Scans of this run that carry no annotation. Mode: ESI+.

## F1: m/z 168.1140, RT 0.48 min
84.960 = 999, 85.946 = 166, 85.964 = 172, 102.971 = 226, 103.956 = 186, 113.964 = 147, 116.967 = 143, 120.981 = 122,
126.972 = 849, 140.952 = 287, 144.966 = 143, 144.983 = 378, 153.062 = 143, 168.113 = 104

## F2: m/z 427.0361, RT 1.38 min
110.072 = 65, 197.056 = 38, 212.055 = 35, 213.087 = 35, 223.072 = 33, 223.107 = 35, 241.118 = 31, 244.082 = 33,
269.113 = 574, 271.129 = 254, 285.108 = 41, 299.124 = 71, 300.132 = 29, 427.036 = 999

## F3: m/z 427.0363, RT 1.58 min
197.056 = 39, 212.055 = 39, 213.087 = 33, 223.072 = 37, 223.107 = 32, 239.102 = 34, 241.118 = 32, 253.118 = 32,
269.113 = 600, 271.129 = 273, 285.108 = 40, 299.124 = 79, 300.132 = 32, 427.036 = 999

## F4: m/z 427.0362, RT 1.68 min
197.056 = 40, 212.055 = 36, 213.087 = 32, 223.072 = 33, 223.107 = 28, 241.118 = 28, 244.081 = 29, 253.118 = 28,
269.113 = 561, 271.129 = 260, 285.108 = 38, 299.124 = 68, 300.132 = 30, 427.036 = 999

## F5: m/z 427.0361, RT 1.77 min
197.055 = 36, 212.055 = 42, 213.087 = 28, 223.072 = 34, 223.107 = 31, 239.102 = 28, 241.118 = 31, 253.118 = 28,
269.113 = 549, 271.129 = 262, 285.108 = 41, 299.124 = 74, 300.131 = 28, 427.036 = 999

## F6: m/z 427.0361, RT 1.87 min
197.055 = 43, 212.055 = 42, 213.087 = 33, 223.072 = 34, 223.107 = 33, 239.102 = 32, 241.118 = 34, 244.081 = 31,
269.113 = 605, 271.129 = 284, 285.108 = 42, 299.124 = 76, 300.131 = 31, 427.036 = 999

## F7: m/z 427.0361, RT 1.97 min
84.081 = 33, 197.056 = 42, 212.055 = 36, 213.087 = 30, 223.072 = 34, 223.107 = 32, 239.102 = 30, 241.118 = 32,
244.081 = 31, 269.113 = 580, 271.129 = 276, 285.108 = 43, 299.124 = 76, 427.036 = 999

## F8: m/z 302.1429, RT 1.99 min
84.081 = 25, 86.097 = 734, 129.102 = 25, 167.081 = 28, 168.085 = 42, 185.165 = 600, 203.139 = 77, 213.087 = 55,
213.160 = 193, 214.090 = 119, 226.090 = 23, 243.129 = 53, 287.119 = 42, 302.142 = 999

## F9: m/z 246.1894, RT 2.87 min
84.081 = 21, 86.097 = 999, 87.100 = 664, 120.081 = 20, 129.102 = 28, 132.102 = 36, 133.106 = 30, 200.184 = 32,
246.189 = 105

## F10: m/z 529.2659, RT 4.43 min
182.096 = 37, 186.100 = 35, 196.112 = 52, 211.135 = 251, 212.143 = 654, 230.089 = 39, 245.113 = 999, 268.133 = 33,
285.159 = 313

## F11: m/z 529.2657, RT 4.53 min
84.081 = 30, 86.097 = 117, 110.071 = 31, 129.102 = 39, 136.076 = 29, 182.096 = 35, 186.100 = 27, 196.112 = 45,
211.135 = 233, 212.143 = 628, 230.089 = 35, 245.113 = 999, 268.133 = 32, 285.159 = 316

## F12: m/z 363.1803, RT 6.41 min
79.055 = 80, 99.045 = 110, 105.070 = 79, 131.070 = 83, 157.101 = 119, 191.071 = 97, 245.114 = 80, 281.153 = 100,
287.128 = 155, 299.165 = 79, 303.159 = 250, 327.158 = 117, 345.170 = 332, 363.179 = 999

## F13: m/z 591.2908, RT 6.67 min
84.047 = 36, 84.083 = 39, 86.093 = 51, 86.099 = 192, 110.074 = 27, 120.083 = 61, 129.105 = 56, 130.053 = 25,
136.078 = 35, 245.117 = 61, 511.325 = 760, 555.314 = 999, 591.289 = 210

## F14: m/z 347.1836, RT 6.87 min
81.071 = 42, 93.070 = 43, 105.070 = 51, 107.086 = 43, 109.065 = 47, 119.086 = 43, 133.101 = 41, 147.080 = 43,
255.114 = 80, 297.124 = 79, 311.165 = 56, 329.139 = 56, 329.180 = 86, 347.183 = 999

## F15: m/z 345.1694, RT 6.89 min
93.070 = 95, 107.086 = 106, 135.081 = 172, 177.055 = 95, 219.102 = 341, 233.117 = 118, 257.154 = 97, 259.133 = 356,
261.112 = 293, 285.148 = 274, 287.128 = 557, 303.159 = 211, 327.159 = 132, 345.168 = 999

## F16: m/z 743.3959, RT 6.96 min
84.044 = 49, 84.080 = 59, 86.096 = 329, 110.070 = 48, 120.081 = 94, 129.102 = 47, 161.071 = 121, 162.079 = 55,
205.097 = 103, 503.312 = 138, 521.323 = 216, 539.333 = 999, 581.343 = 70, 743.397 = 735

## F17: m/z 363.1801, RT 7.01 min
119.086 = 160, 173.096 = 152, 219.102 = 398, 233.117 = 152, 257.154 = 151, 259.133 = 403, 261.112 = 453, 285.148 = 381,
287.128 = 834, 299.164 = 254, 303.159 = 441, 327.158 = 262, 345.169 = 660, 363.178 = 999

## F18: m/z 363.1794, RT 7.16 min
81.071 = 84, 91.055 = 91, 93.070 = 83, 95.086 = 82, 105.070 = 87, 109.065 = 98, 119.086 = 92, 285.149 = 100,
299.164 = 199, 301.178 = 107, 303.160 = 169, 327.159 = 223, 345.169 = 319, 363.178 = 999

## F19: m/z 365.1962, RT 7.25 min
79.055 = 256, 81.071 = 333, 91.055 = 272, 93.070 = 243, 95.050 = 243, 105.070 = 252, 119.086 = 351, 161.096 = 278,
252.175 = 515, 273.113 = 278, 311.164 = 284, 329.175 = 384, 347.185 = 475, 365.193 = 999

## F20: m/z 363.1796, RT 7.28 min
81.071 = 122, 91.055 = 135, 93.070 = 116, 95.086 = 90, 105.070 = 118, 107.086 = 112, 109.065 = 103, 119.086 = 101,
131.086 = 90, 299.164 = 108, 303.159 = 87, 327.159 = 119, 345.170 = 241, 363.178 = 999

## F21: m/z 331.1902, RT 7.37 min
81.071 = 187, 93.070 = 154, 95.086 = 137, 105.070 = 146, 107.086 = 170, 119.086 = 175, 131.086 = 146, 145.101 = 158,
147.081 = 133, 149.096 = 135, 295.188 = 173, 313.180 = 322, 316.058 = 143, 331.189 = 999

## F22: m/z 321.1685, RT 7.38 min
79.055 = 116, 81.070 = 166, 93.070 = 167, 95.086 = 122, 105.070 = 160, 107.086 = 140, 109.065 = 220, 119.086 = 119,
133.101 = 142, 145.101 = 114, 257.154 = 133, 285.148 = 138, 303.158 = 231, 321.167 = 999

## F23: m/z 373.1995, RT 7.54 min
79.055 = 70, 81.071 = 70, 91.055 = 59, 93.070 = 75, 95.086 = 58, 105.070 = 74, 117.070 = 51, 119.086 = 56,
131.086 = 65, 133.101 = 51, 149.096 = 53, 329.207 = 55, 355.190 = 88, 373.199 = 999

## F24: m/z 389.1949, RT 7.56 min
79.055 = 61, 81.071 = 84, 91.055 = 77, 93.070 = 86, 95.050 = 64, 105.070 = 68, 107.086 = 59, 109.065 = 79,
117.070 = 60, 119.086 = 65, 131.086 = 66, 185.073 = 103, 371.185 = 73, 389.193 = 999

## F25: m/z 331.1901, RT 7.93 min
81.070 = 227, 91.055 = 201, 93.070 = 253, 95.086 = 273, 105.070 = 248, 107.086 = 239, 119.086 = 210, 131.086 = 184,
145.101 = 187, 159.081 = 187, 161.096 = 199, 203.106 = 239, 313.179 = 310, 331.188 = 999

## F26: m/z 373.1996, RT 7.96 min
79.055 = 145, 81.071 = 119, 91.055 = 98, 93.071 = 98, 105.070 = 107, 107.086 = 100, 109.065 = 96, 119.086 = 85,
131.086 = 98, 135.080 = 81, 145.101 = 87, 335.182 = 121, 355.191 = 112, 373.199 = 999

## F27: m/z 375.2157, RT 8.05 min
79.055 = 98, 81.071 = 97, 91.055 = 132, 93.070 = 107, 105.070 = 106, 109.065 = 94, 117.070 = 81, 119.086 = 90,
121.065 = 74, 129.070 = 76, 131.086 = 106, 147.081 = 76, 357.205 = 148, 375.215 = 999

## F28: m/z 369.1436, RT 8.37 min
179.104 = 30, 223.094 = 999, 333.167 = 290, 369.143 = 464

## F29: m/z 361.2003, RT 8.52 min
79.055 = 260, 81.071 = 216, 91.055 = 307, 93.070 = 332, 105.070 = 315, 117.070 = 267, 119.086 = 306, 129.070 = 261,
131.086 = 276, 143.086 = 240, 147.081 = 254, 227.143 = 213, 269.153 = 361, 361.199 = 999

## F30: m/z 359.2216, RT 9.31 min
79.055 = 497, 81.071 = 481, 91.055 = 549, 93.070 = 484, 105.070 = 485, 107.086 = 311, 117.070 = 482, 119.086 = 373,
129.070 = 339, 131.086 = 438, 143.086 = 299, 145.101 = 398, 341.211 = 319, 359.220 = 999

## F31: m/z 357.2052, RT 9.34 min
79.055 = 143, 81.070 = 122, 91.055 = 209, 93.070 = 192, 105.070 = 182, 117.070 = 144, 119.086 = 167, 129.070 = 173,
131.086 = 228, 133.101 = 248, 157.101 = 210, 175.112 = 221, 339.195 = 181, 357.204 = 999

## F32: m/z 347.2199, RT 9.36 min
79.055 = 48, 81.070 = 65, 91.055 = 122, 93.070 = 61, 95.086 = 49, 105.070 = 50, 119.086 = 47, 129.070 = 46,
131.086 = 52, 133.101 = 47, 145.101 = 50, 157.101 = 62, 255.251 = 48, 347.220 = 999

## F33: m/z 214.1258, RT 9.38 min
102.001 = 999, 214.126 = 521

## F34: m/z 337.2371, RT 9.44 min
79.055 = 746, 81.071 = 658, 91.055 = 634, 93.070 = 889, 95.086 = 697, 105.070 = 617, 119.086 = 782, 121.102 = 607,
131.086 = 641, 133.101 = 796, 135.117 = 596, 145.101 = 515, 161.133 = 511, 337.235 = 999

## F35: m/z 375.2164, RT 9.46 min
79.055 = 745, 81.071 = 652, 91.055 = 999, 93.070 = 650, 105.070 = 722, 109.065 = 610, 111.044 = 528, 117.070 = 899,
119.086 = 722, 129.070 = 711, 131.086 = 845, 143.086 = 650, 145.101 = 548, 375.215 = 910

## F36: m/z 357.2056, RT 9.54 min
79.055 = 95, 81.070 = 93, 91.055 = 121, 93.070 = 101, 105.070 = 116, 107.086 = 87, 117.070 = 103, 119.086 = 105,
129.070 = 111, 131.086 = 147, 143.086 = 101, 145.101 = 89, 339.196 = 95, 357.205 = 999

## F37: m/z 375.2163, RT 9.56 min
79.055 = 212, 81.071 = 215, 91.055 = 249, 93.070 = 254, 105.070 = 224, 107.050 = 204, 109.065 = 184, 117.070 = 207,
119.086 = 190, 129.070 = 190, 131.086 = 240, 143.086 = 170, 145.101 = 176, 375.214 = 999

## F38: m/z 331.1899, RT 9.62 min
79.055 = 303, 81.070 = 361, 91.055 = 381, 93.070 = 400, 95.086 = 308, 105.070 = 336, 107.086 = 305, 117.070 = 315,
119.086 = 374, 121.101 = 346, 131.086 = 374, 145.101 = 331, 313.180 = 712, 331.189 = 999

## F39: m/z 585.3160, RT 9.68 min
81.070 = 24, 93.070 = 23, 104.108 = 24, 105.070 = 23, 107.086 = 25, 111.081 = 21, 221.115 = 21, 255.120 = 26,
283.115 = 200, 317.209 = 58, 487.341 = 36, 531.328 = 34, 549.340 = 999, 585.317 = 792

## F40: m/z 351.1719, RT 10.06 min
79.055 = 606, 81.070 = 752, 91.055 = 625, 93.070 = 717, 105.070 = 601, 107.086 = 597, 109.065 = 489, 119.086 = 607,
131.086 = 828, 133.101 = 476, 149.096 = 999, 213.127 = 835, 297.185 = 933, 333.162 = 512

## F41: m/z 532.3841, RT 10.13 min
86.097 = 40, 104.107 = 999, 132.102 = 198, 532.384 = 795

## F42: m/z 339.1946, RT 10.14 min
79.055 = 215, 81.071 = 202, 91.055 = 357, 93.070 = 234, 95.086 = 148, 105.070 = 344, 117.070 = 193, 119.086 = 196,
129.070 = 201, 131.086 = 280, 143.086 = 177, 155.086 = 165, 321.185 = 185, 339.194 = 999

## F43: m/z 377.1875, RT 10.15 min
79.055 = 783, 81.071 = 732, 91.055 = 999, 93.070 = 891, 105.070 = 938, 107.086 = 716, 117.070 = 722, 119.086 = 863,
129.070 = 728, 131.086 = 849, 133.101 = 738, 143.086 = 664, 145.101 = 538, 157.101 = 608

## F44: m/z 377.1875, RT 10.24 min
79.055 = 732, 81.070 = 592, 91.055 = 999, 93.070 = 950, 105.070 = 997, 117.070 = 728, 119.086 = 929, 129.070 = 661,
131.086 = 889, 133.101 = 803, 143.086 = 656, 157.101 = 768, 161.096 = 664, 175.112 = 663

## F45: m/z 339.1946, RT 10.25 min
79.055 = 156, 81.071 = 131, 91.055 = 214, 93.070 = 154, 95.086 = 142, 105.070 = 189, 109.065 = 154, 117.070 = 162,
119.086 = 156, 129.070 = 149, 131.086 = 186, 143.086 = 136, 145.101 = 138, 339.194 = 999

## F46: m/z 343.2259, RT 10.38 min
79.055 = 165, 81.070 = 253, 91.055 = 246, 93.070 = 194, 105.034 = 240, 105.070 = 172, 109.065 = 188, 117.070 = 194,
119.086 = 159, 129.070 = 169, 131.086 = 234, 143.086 = 161, 163.075 = 284, 343.225 = 999

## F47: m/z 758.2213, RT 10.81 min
91.058 = 307, 149.045 = 226, 167.055 = 278, 221.084 = 113, 225.043 = 179, 239.095 = 219, 281.051 = 155, 285.010 = 91,
299.062 = 999, 344.976 = 158, 355.070 = 151, 359.028 = 364, 415.037 = 130, 429.089 = 107

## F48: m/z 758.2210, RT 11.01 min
91.058 = 349, 149.045 = 248, 167.055 = 331, 221.084 = 121, 225.043 = 205, 239.095 = 237, 281.051 = 156, 285.010 = 111,
299.062 = 999, 344.977 = 168, 355.070 = 126, 359.028 = 377, 415.037 = 125, 429.089 = 96

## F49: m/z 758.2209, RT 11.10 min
91.058 = 316, 149.045 = 213, 167.055 = 315, 221.084 = 123, 225.043 = 193, 239.095 = 240, 281.051 = 161, 285.009 = 97,
299.062 = 999, 344.976 = 152, 355.070 = 146, 359.028 = 374, 415.037 = 141, 429.089 = 127

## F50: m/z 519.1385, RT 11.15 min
91.058 = 186, 149.045 = 259, 167.055 = 325, 221.084 = 45, 223.063 = 36, 225.043 = 63, 239.095 = 83, 266.999 = 23,
281.051 = 156, 283.030 = 144, 299.062 = 999, 344.976 = 209, 359.028 = 88, 415.036 = 93

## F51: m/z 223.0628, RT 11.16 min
81.070 = 114, 91.058 = 143, 91.952 = 107, 119.086 = 105, 125.096 = 99, 149.024 = 273, 163.112 = 242, 165.093 = 109,
205.121 = 107, 207.032 = 128, 208.086 = 114, 209.014 = 121, 214.988 = 117, 223.064 = 999

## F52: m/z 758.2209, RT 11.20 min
91.058 = 333, 149.045 = 232, 167.055 = 297, 221.084 = 124, 225.043 = 188, 239.095 = 242, 281.051 = 174, 285.010 = 94,
299.062 = 999, 344.976 = 165, 355.070 = 146, 359.028 = 395, 415.037 = 145, 429.089 = 120

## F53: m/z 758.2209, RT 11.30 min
91.058 = 358, 149.045 = 218, 167.056 = 316, 221.084 = 109, 225.043 = 188, 239.095 = 250, 281.051 = 163, 285.009 = 96,
299.062 = 999, 344.976 = 174, 355.070 = 136, 359.029 = 355, 415.037 = 133, 429.089 = 123

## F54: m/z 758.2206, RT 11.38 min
91.058 = 310, 149.045 = 235, 167.055 = 314, 221.084 = 117, 225.043 = 212, 239.095 = 239, 281.051 = 152, 285.010 = 99,
299.062 = 999, 344.976 = 160, 355.070 = 137, 359.028 = 385, 415.037 = 119, 429.089 = 105

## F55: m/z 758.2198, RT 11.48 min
91.058 = 310, 149.045 = 211, 167.055 = 280, 221.084 = 120, 225.043 = 195, 239.095 = 225, 281.051 = 160, 285.009 = 87,
299.062 = 999, 344.976 = 161, 355.070 = 131, 359.028 = 353, 415.037 = 128, 429.088 = 111

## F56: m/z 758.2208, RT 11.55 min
91.058 = 346, 149.045 = 246, 167.055 = 309, 221.084 = 117, 225.043 = 212, 239.095 = 237, 281.051 = 167, 285.010 = 102,
299.062 = 999, 344.976 = 169, 355.070 = 125, 359.028 = 369, 415.037 = 132, 429.088 = 104

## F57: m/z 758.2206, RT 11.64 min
91.058 = 307, 149.045 = 226, 167.055 = 296, 221.084 = 107, 225.043 = 191, 239.095 = 231, 281.051 = 150, 285.010 = 89,
299.062 = 999, 344.976 = 152, 355.070 = 147, 359.029 = 367, 415.037 = 136, 429.089 = 132

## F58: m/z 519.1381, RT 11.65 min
91.058 = 138, 104.108 = 41, 149.045 = 232, 167.055 = 282, 221.084 = 36, 225.043 = 81, 239.095 = 45, 281.051 = 158,
283.031 = 119, 299.062 = 999, 302.845 = 33, 344.975 = 159, 359.028 = 89, 415.036 = 107

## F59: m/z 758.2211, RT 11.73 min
91.058 = 325, 149.045 = 256, 167.056 = 312, 221.085 = 109, 225.043 = 200, 239.095 = 223, 281.051 = 157, 285.009 = 99,
299.062 = 999, 344.976 = 148, 355.070 = 126, 359.029 = 368, 415.037 = 142, 429.089 = 117

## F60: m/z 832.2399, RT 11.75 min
91.058 = 631, 149.045 = 247, 167.056 = 356, 221.084 = 220, 225.043 = 253, 239.095 = 539, 268.980 = 116, 285.010 = 413,
299.062 = 904, 344.975 = 148, 355.070 = 999, 359.029 = 285, 373.082 = 117, 415.039 = 112

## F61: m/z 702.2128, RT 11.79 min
91.058 = 764, 149.045 = 160, 167.055 = 232, 223.064 = 473, 225.043 = 330, 268.978 = 176, 281.051 = 112, 285.010 = 656,
299.062 = 700, 355.070 = 999, 359.028 = 735, 371.101 = 251, 373.080 = 112, 429.089 = 268

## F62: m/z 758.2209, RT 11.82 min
91.058 = 318, 149.045 = 221, 167.055 = 263, 221.084 = 107, 225.043 = 176, 239.095 = 222, 281.051 = 155, 285.009 = 96,
299.062 = 999, 344.976 = 155, 355.070 = 124, 359.029 = 358, 415.037 = 134, 429.089 = 110

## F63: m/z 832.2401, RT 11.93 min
91.058 = 597, 149.045 = 231, 167.056 = 314, 221.085 = 229, 225.043 = 232, 239.095 = 505, 268.978 = 108, 281.051 = 144,
285.009 = 410, 299.062 = 824, 344.977 = 149, 355.070 = 999, 359.029 = 275, 373.082 = 106

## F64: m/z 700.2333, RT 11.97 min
91.058 = 732, 149.045 = 121, 167.056 = 204, 223.064 = 282, 225.043 = 373, 239.095 = 125, 268.978 = 134, 281.051 = 142,
285.009 = 694, 299.062 = 823, 355.070 = 999, 359.029 = 557, 371.101 = 256, 429.089 = 205

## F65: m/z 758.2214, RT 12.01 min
91.058 = 292, 149.045 = 219, 167.056 = 271, 221.085 = 125, 225.043 = 163, 239.094 = 247, 281.051 = 124, 285.011 = 109,
299.062 = 999, 344.976 = 179, 355.069 = 144, 359.028 = 353, 415.037 = 139, 429.089 = 99

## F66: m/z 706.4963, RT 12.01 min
85.102 = 31, 327.077 = 255, 328.082 = 59, 383.141 = 300, 439.204 = 546, 453.215 = 29, 454.225 = 48, 495.266 = 999,
519.225 = 32, 551.329 = 519, 580.365 = 55, 607.299 = 42, 607.392 = 536, 663.455 = 346

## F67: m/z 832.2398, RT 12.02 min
91.058 = 566, 149.045 = 191, 167.056 = 351, 221.084 = 198, 225.043 = 261, 239.095 = 535, 281.051 = 114, 285.010 = 379,
299.062 = 957, 344.976 = 141, 355.070 = 999, 359.029 = 267, 373.081 = 157, 415.037 = 102

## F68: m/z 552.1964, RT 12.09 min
91.058 = 610, 223.064 = 493, 225.043 = 471, 239.095 = 305, 268.979 = 201, 281.051 = 105, 285.010 = 719, 299.061 = 821,
303.020 = 106, 355.070 = 999, 359.029 = 257, 371.103 = 294, 373.081 = 136, 429.088 = 122

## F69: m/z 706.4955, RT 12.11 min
327.078 = 292, 328.083 = 117, 372.447 = 29, 383.141 = 239, 424.359 = 31, 439.203 = 540, 453.223 = 31, 454.224 = 59,
495.266 = 999, 551.329 = 517, 580.362 = 85, 607.390 = 499, 663.453 = 321, 706.506 = 174

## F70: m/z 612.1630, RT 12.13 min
91.058 = 131, 223.064 = 335, 225.043 = 312, 227.022 = 69, 268.978 = 37, 281.051 = 145, 283.030 = 63, 285.010 = 146,
297.083 = 125, 299.062 = 999, 303.019 = 26, 355.070 = 469, 371.103 = 24, 373.082 = 51

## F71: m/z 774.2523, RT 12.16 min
91.058 = 558, 167.056 = 133, 223.064 = 143, 225.043 = 166, 268.978 = 138, 285.010 = 531, 299.062 = 564, 313.274 = 280,
339.290 = 217, 355.070 = 999, 359.029 = 499, 371.102 = 267, 429.089 = 198, 577.519 = 204

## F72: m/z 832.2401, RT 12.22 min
91.058 = 535, 149.045 = 200, 167.056 = 364, 221.084 = 211, 225.043 = 231, 239.095 = 507, 281.052 = 117, 285.010 = 366,
299.062 = 763, 344.978 = 126, 355.070 = 999, 359.028 = 255, 373.081 = 110, 415.037 = 94

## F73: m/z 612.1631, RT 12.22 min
91.058 = 121, 223.064 = 298, 225.043 = 246, 227.023 = 65, 268.979 = 23, 281.051 = 127, 283.031 = 55, 285.009 = 122,
297.082 = 136, 299.062 = 999, 303.021 = 27, 355.070 = 486, 371.102 = 43, 373.080 = 48

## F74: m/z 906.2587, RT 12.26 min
91.058 = 745, 149.045 = 285, 167.056 = 337, 221.086 = 222, 225.043 = 350, 227.022 = 102, 239.095 = 601, 281.052 = 127,
285.009 = 381, 299.062 = 743, 341.019 = 104, 355.071 = 707, 359.029 = 999, 429.088 = 491

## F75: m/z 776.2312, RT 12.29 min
91.058 = 639, 149.045 = 181, 167.055 = 224, 223.064 = 313, 225.043 = 260, 268.978 = 140, 281.051 = 161, 285.010 = 588,
299.062 = 863, 355.070 = 999, 359.029 = 590, 371.101 = 298, 373.080 = 109, 429.089 = 255

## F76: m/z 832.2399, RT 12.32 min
91.058 = 559, 149.045 = 266, 167.056 = 359, 221.084 = 199, 225.043 = 191, 239.095 = 499, 268.979 = 145, 281.052 = 141,
285.010 = 394, 299.062 = 964, 344.976 = 135, 355.070 = 999, 359.029 = 259, 415.037 = 176

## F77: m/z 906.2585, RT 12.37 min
91.058 = 879, 149.045 = 275, 167.055 = 417, 221.084 = 325, 225.043 = 376, 239.095 = 585, 281.050 = 127, 285.009 = 361,
299.062 = 794, 324.986 = 118, 341.019 = 104, 355.070 = 726, 359.029 = 999, 429.089 = 535

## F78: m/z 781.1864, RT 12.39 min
91.058 = 285, 283.049 = 78, 285.008 = 86, 287.006 = 92, 288.009 = 60, 301.060 = 172, 302.061 = 146, 357.068 = 169,
358.069 = 196, 359.068 = 80, 361.027 = 180, 362.026 = 103, 727.096 = 70, 781.189 = 999

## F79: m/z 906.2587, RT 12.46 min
91.058 = 785, 149.045 = 318, 167.055 = 438, 221.084 = 400, 225.043 = 546, 227.022 = 115, 239.095 = 730, 281.052 = 145,
285.010 = 429, 299.061 = 874, 355.070 = 880, 359.029 = 999, 418.994 = 130, 429.089 = 666

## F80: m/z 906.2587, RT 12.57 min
91.058 = 760, 149.045 = 348, 167.056 = 430, 221.084 = 327, 225.043 = 452, 227.023 = 114, 239.095 = 674, 281.051 = 104,
285.010 = 357, 299.062 = 769, 355.070 = 831, 359.029 = 999, 418.996 = 114, 429.088 = 617

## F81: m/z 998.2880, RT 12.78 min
91.058 = 727, 149.045 = 180, 167.055 = 161, 223.063 = 162, 225.043 = 214, 268.977 = 186, 281.052 = 136, 285.009 = 544,
299.061 = 859, 303.021 = 111, 355.070 = 999, 359.029 = 643, 371.101 = 213, 429.089 = 312

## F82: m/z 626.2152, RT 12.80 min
91.058 = 583, 167.056 = 111, 223.064 = 484, 225.043 = 332, 268.978 = 151, 281.051 = 107, 285.010 = 565, 299.062 = 669,
303.020 = 96, 355.070 = 999, 359.029 = 353, 371.101 = 280, 373.081 = 120, 429.089 = 149

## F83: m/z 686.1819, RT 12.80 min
91.058 = 355, 223.064 = 391, 225.043 = 337, 227.022 = 73, 268.978 = 116, 281.051 = 106, 285.009 = 409, 297.082 = 96,
299.062 = 740, 355.070 = 999, 359.029 = 123, 371.101 = 192, 373.080 = 135, 429.090 = 105

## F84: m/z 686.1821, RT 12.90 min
91.058 = 358, 223.064 = 406, 225.043 = 399, 227.022 = 94, 268.979 = 114, 281.051 = 111, 285.010 = 417, 297.082 = 112,
299.062 = 894, 355.070 = 999, 359.029 = 152, 371.102 = 171, 373.080 = 109, 429.089 = 122

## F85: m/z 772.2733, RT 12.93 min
91.058 = 205, 149.045 = 293, 167.056 = 330, 221.084 = 558, 225.043 = 668, 227.022 = 175, 239.095 = 999, 281.051 = 127,
283.030 = 56, 285.011 = 33, 295.103 = 251, 299.061 = 492, 313.114 = 95, 369.122 = 197

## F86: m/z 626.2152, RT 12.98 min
91.058 = 607, 167.056 = 85, 223.064 = 427, 225.043 = 296, 268.978 = 128, 281.051 = 103, 285.009 = 596, 299.061 = 644,
303.021 = 83, 355.070 = 999, 359.029 = 369, 371.102 = 235, 373.080 = 132, 429.090 = 153

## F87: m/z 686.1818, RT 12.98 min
91.058 = 353, 223.064 = 456, 225.043 = 500, 227.022 = 79, 281.049 = 150, 283.031 = 81, 285.010 = 371, 297.083 = 133,
299.062 = 922, 355.070 = 999, 359.028 = 151, 371.102 = 161, 373.081 = 107, 429.090 = 157

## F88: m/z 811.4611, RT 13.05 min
91.949 = 30, 104.107 = 20, 182.969 = 23, 198.965 = 41, 270.985 = 191, 273.181 = 43, 286.982 = 31, 288.997 = 27,
301.212 = 44, 329.028 = 271, 555.221 = 325, 583.253 = 396, 649.511 = 20, 811.460 = 999

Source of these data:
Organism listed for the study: Lingulodinium
Instrument: Q Exactive
Study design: Environmental metabolomics of seawater dissolved organic matter and sea spray aerosol collected during a spring dinoflagellate red tide at a coastal pier. Samples were taken on successive days to follow changes over the bloom.
Sample: method: positive mode; setting: coastal pier, red tide bloom; material: seawater dissolved organic matter (PPL extracted)
Dataset: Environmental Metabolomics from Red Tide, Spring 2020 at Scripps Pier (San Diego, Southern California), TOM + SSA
